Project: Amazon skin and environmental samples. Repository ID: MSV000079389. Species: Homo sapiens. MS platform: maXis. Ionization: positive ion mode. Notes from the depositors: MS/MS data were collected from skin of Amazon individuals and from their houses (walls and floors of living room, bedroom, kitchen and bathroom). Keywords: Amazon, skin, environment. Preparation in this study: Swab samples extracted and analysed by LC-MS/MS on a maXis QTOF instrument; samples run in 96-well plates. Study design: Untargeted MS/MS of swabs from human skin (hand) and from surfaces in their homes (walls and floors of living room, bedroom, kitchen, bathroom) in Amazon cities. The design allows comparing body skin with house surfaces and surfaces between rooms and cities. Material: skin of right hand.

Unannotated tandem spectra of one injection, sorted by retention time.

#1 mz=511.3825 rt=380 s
m/z;intensité
85.1032;53.47
102.0662;79.69
107.0853;62.55
117.0893;59.91
133.0870;55.08
143.1015;58.30
209.1561;57.23
221.1348;61.47
229.2169;64.16
511.3839;100.00

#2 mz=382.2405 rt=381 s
m/z;intensité
89.0620;7.09
91.0538;9.53
185.0257;17.61
281.2462;8.53
341.2131;100.00
342.2195;20.87
343.2153;22.13
359.2239;64.21
360.2278;15.80
373.2336;10.16

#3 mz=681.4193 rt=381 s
m/z;intensité
91.0572;12.30
185.0242;9.05
323.2010;19.52
341.2153;100.00
342.2152;29.93
343.2217;10.53
359.2248;44.58
360.2281;15.17
453.3463;6.59
679.4594;47.00

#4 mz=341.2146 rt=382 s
m/z;intensité
91.0548;24.16
105.0333;11.42
163.0739;15.50
171.0087;11.30
179.1416;18.75
263.2394;13.46
305.2419;11.90
321.2401;23.44
323.2029;11.78
341.2144;100.00

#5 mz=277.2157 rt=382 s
m/z;intensité
93.0714;28.93
95.0848;31.13
121.1017;29.47
149.1357;38.01
151.1122;34.16
153.0863;32.79
161.1332;25.90
175.1558;24.24
199.1489;26.17
277.2136;100.00

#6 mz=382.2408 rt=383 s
m/z;intensité
91.0535;21.00
159.0072;7.88
171.0124;10.03
271.1532;9.37
341.2136;100.00
342.2166;28.98
343.2154;18.52
359.2243;55.81
360.2294;24.13
382.2374;6.72

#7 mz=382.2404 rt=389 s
m/z;intensité
171.0092;6.58
185.0246;12.66
199.0416;8.00
200.0506;5.81
285.1517;6.63
324.3284;5.70
341.2143;100.00
342.2163;27.91
359.2234;52.59
360.2280;11.90

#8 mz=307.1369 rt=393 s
m/z;intensité
93.0710;40.99
95.0879;41.63
121.0716;42.24
180.9615;39.14
204.9788;100.00
251.0848;54.64
288.1798;41.63
305.2119;42.85
305.2419;39.75
305.3037;46.58

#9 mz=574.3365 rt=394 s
m/z;intensité
89.0580;11.78
133.0875;10.07
149.0242;100.00
150.0266;16.65
205.0857;59.08
279.1588;85.94
301.1407;33.40
437.2157;9.59
448.2737;7.96
541.3422;16.09

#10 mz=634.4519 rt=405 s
m/z;intensité
117.0909;12.90
133.0876;16.88
163.1117;17.61
177.1129;15.20
191.1080;12.78
292.2372;19.18
617.4232;23.77
632.3815;21.95
632.4196;15.44
634.4462;100.00

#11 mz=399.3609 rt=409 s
m/z;intensité
95.0899;17.33
109.1018;18.60
159.1184;20.03
161.1302;22.02
173.1339;17.33
255.2067;16.61
271.1551;20.21
381.3525;31.76
397.2782;19.49
399.3609;100.00

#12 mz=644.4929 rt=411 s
m/z;intensité
89.0591;15.78
133.0872;17.08
177.1117;16.72
301.2746;14.60
583.4451;12.25
627.4692;19.91
641.4192;12.37
642.4396;13.78
642.4916;20.85
644.4894;100.00
